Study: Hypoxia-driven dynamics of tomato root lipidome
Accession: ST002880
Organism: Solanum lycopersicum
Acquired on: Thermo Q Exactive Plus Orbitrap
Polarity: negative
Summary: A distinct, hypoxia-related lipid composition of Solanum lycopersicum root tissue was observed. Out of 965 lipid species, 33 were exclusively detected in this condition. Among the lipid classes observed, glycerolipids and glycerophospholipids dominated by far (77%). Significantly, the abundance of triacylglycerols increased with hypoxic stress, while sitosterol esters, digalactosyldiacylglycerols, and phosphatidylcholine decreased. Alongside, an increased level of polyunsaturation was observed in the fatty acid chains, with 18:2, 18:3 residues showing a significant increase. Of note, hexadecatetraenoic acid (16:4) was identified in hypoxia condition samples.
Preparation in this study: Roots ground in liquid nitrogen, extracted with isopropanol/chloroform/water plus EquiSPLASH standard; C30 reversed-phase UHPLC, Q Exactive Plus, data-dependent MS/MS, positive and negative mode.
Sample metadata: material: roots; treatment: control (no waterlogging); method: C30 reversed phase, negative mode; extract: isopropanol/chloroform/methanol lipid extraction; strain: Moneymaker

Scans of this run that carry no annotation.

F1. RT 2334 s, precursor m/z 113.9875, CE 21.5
68.994 69
69.998 67
88.868 4
97.930 100
113.988 11

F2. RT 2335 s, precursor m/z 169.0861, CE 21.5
71.049 15
125.060 15
125.096 100
169.086 40

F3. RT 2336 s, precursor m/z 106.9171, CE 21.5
51.998 11
65.997 13
89.924 38
90.922 14
106.917 100

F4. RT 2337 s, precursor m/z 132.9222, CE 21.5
100.932 9
115.919 100
116.920 3
132.922 18

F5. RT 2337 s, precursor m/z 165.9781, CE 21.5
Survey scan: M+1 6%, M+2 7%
57.974 1
134.006 1
165.978 100

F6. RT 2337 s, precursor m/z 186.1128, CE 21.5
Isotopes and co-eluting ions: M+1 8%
50.941 2
52.902 2
52.964 2
53.898 2
70.954 10
82.050 2
83.076 2
125.096 61
142.897 23
158.892 36
186.113 100

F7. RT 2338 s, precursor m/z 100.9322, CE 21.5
99.924 28
100.897 1
100.925 27
100.932 100

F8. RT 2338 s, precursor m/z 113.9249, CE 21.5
68.994 10
69.998 8
97.930 13
113.925 100

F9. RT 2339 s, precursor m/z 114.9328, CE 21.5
68.994 3
71.049 1
97.028 1
97.930 11
99.924 81
114.933 100

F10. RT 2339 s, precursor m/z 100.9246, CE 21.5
70.920 4
100.925 100

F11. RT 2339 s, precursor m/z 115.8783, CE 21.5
69.948 17
99.924 100
115.877 5

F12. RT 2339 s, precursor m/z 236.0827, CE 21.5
87.924 14
103.919 52
111.107 11
145.930 16
164.997 10
165.012 11
165.051 11
174.008 23
176.024 69
178.040 100
203.941 22
204.941 20
236.083 33

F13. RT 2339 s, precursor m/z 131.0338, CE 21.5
69.019 4
70.911 4
78.087 3
85.064 7
87.044 21
98.938 8
99.925 38
113.925 100
131.034 6

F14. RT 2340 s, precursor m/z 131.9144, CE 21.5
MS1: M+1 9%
70.953 2
99.924 7
100.932 6
115.919 100

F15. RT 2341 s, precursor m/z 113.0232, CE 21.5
68.994 100

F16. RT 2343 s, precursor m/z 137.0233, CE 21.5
93.033 79
108.020 14
137.023 100

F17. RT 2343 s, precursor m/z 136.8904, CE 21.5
74.085 1
93.033 15
136.891 100

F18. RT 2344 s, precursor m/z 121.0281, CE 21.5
65.931 5
94.028 7
100.924 7
104.076 5
121.028 100

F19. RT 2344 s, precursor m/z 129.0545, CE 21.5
84.937 27
84.984 95
85.028 42
99.924 100
129.054 20

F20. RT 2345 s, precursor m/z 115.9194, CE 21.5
70.862 1
99.924 13
115.919 100

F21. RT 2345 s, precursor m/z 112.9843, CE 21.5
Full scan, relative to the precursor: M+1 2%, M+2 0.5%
68.994 100
112.984 10

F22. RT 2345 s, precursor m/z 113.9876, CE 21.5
52.976 5
68.994 69
69.998 57
97.930 100
113.988 8

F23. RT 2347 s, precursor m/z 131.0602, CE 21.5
63.094 3
74.893 3
85.064 5
87.044 21
98.938 8
99.924 31
113.925 100
131.060 90

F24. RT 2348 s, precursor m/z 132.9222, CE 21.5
100.932 10
115.919 100
116.920 4
132.922 19

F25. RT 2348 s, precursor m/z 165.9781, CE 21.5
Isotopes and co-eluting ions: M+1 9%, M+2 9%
57.974 1
134.006 1
165.978 100

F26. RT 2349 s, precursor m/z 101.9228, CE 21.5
99.924 100
101.923 57

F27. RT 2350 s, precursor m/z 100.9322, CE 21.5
99.924 25
100.897 1
100.925 25
100.932 100
100.964 1

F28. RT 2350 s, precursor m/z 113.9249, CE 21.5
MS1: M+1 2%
68.994 10
69.998 9
97.930 13
113.925 100

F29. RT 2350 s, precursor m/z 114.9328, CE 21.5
68.994 4
71.049 1
97.930 10
99.924 83
114.933 100

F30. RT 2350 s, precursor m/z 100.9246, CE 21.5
83.929 2
100.925 100

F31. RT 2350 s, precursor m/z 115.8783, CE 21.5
69.947 9
69.951 9
99.924 100

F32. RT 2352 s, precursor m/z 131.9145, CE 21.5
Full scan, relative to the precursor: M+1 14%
99.924 8
100.932 6
115.919 100

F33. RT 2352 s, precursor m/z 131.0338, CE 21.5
70.103 23
85.064 6
87.044 22
98.938 7
99.924 33
113.925 100
119.058 3
131.034 7

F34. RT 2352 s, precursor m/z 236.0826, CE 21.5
77.036 9
87.923 10
91.930 26
103.919 44
131.873 10
135.993 11
145.930 12
174.008 29
176.025 58
178.040 100
203.940 11
204.939 18
236.084 15

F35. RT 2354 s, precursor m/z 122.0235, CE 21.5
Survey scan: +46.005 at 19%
75.958 8
94.028 37
122.024 100

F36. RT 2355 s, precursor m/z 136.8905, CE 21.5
64.091 1
69.955 18
93.033 12
136.891 100

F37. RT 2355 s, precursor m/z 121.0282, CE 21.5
52.895 4
61.078 4
94.028 9
121.028 100

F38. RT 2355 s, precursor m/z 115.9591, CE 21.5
69.843 22
99.924 100

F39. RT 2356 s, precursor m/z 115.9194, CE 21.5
99.924 11
115.919 100

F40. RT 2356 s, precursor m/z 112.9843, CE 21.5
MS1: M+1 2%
68.994 100
112.984 9

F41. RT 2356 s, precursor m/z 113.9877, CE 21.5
52.990 4
68.994 86
69.998 73
97.930 100
113.988 11

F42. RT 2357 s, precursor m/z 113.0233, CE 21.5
68.994 100

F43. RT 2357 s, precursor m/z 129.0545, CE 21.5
84.984 100
85.028 46
99.924 93

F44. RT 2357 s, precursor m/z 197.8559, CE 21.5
110.941 3
153.092 3
154.894 4
197.856 100

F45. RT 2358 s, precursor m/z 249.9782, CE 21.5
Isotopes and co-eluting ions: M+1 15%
103.919 100
111.864 41
123.945 48
135.023 41
192.986 38
204.980 84

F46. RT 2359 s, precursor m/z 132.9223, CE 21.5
100.932 11
115.919 100
116.920 4
132.922 20

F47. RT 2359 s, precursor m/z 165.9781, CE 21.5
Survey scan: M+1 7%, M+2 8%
57.974 1
134.006 1
165.978 100

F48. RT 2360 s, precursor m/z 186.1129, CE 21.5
51.980 3
70.952 13
117.943 2
125.096 58
142.897 18
158.892 25
186.113 100

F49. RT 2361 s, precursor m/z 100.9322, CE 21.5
99.924 26
100.925 23
100.932 100
100.961 1
100.968 1

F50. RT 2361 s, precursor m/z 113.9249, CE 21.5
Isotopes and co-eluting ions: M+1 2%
68.994 8
69.998 7
70.028 1
97.930 12
113.925 100

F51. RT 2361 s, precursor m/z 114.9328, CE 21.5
68.994 4
97.930 12
99.924 87
114.933 100

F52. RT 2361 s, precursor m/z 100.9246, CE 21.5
83.929 2
100.925 100

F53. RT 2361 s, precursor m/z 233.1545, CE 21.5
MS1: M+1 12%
70.028 1
70.918 4
83.048 2
100.924 1
109.138 1
129.026 1
141.135 1
163.913 1
188.942 2
233.154 100

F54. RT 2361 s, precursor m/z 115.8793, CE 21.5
71.054 10
99.924 100
115.881 5

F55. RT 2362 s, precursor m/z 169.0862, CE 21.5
112.918 7
125.059 7
125.096 100
169.086 36

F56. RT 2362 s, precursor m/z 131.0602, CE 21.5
85.064 6
87.044 20
98.938 5
99.924 27
113.023 3
113.925 100
131.060 75

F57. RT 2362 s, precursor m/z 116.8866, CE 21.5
99.924 100
100.924 20
116.888 6

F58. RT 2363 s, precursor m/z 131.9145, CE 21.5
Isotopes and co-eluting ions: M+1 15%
70.948 2
99.924 6
100.932 6
115.919 100

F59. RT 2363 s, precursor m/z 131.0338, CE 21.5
85.064 6
87.044 20
98.938 6
99.924 28
113.925 100
131.034 9

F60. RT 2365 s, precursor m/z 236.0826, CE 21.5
87.924 20
91.930 25
103.919 42
145.930 18
146.938 12
161.894 12
173.813 12
174.009 23
176.024 69
178.040 100
190.929 15
236.084 28

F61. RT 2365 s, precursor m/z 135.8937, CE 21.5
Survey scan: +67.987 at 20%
57.589 4
64.656 5
65.602 4
71.124 16
71.129 13
71.133 8
86.719 5
93.033 9
135.894 100

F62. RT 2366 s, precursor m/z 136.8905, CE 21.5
70.950 9
75.027 2
93.033 14
136.891 100

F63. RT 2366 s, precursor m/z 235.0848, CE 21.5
90.932 46
106.927 51
128.985 28
134.894 26
145.016 100
146.959 41
178.040 59
199.850 74
202.939 37

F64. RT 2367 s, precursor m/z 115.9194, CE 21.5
99.924 12
115.919 100

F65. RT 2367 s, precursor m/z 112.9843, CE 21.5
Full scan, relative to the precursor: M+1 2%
68.994 100
112.984 10

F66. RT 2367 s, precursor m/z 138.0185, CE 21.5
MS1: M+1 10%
108.020 10
112.096 4
114.122 4
138.018 100

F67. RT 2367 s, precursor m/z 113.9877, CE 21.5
68.994 60
69.998 65
80.103 5
97.930 100
113.987 7

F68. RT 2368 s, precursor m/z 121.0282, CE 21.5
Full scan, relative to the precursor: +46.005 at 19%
94.028 6
121.028 100

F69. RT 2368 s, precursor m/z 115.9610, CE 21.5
99.924 100
115.957 4

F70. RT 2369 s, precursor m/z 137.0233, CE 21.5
93.033 100
93.044 18
137.023 90

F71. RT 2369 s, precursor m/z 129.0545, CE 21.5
71.003 57
84.937 21
84.984 81
85.028 42
97.930 21
99.924 100
101.023 18
129.054 19

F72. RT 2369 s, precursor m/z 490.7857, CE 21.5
102.120 31
131.984 30
149.936 39
193.927 100
243.141 33
247.310 40
283.001 43
298.866 75
342.854 52
361.280 35
477.864 41

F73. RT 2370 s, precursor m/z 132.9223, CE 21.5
100.932 10
115.919 100
116.920 5
132.922 18

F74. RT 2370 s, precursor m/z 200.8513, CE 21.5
99.924 100
112.938 10
156.893 13
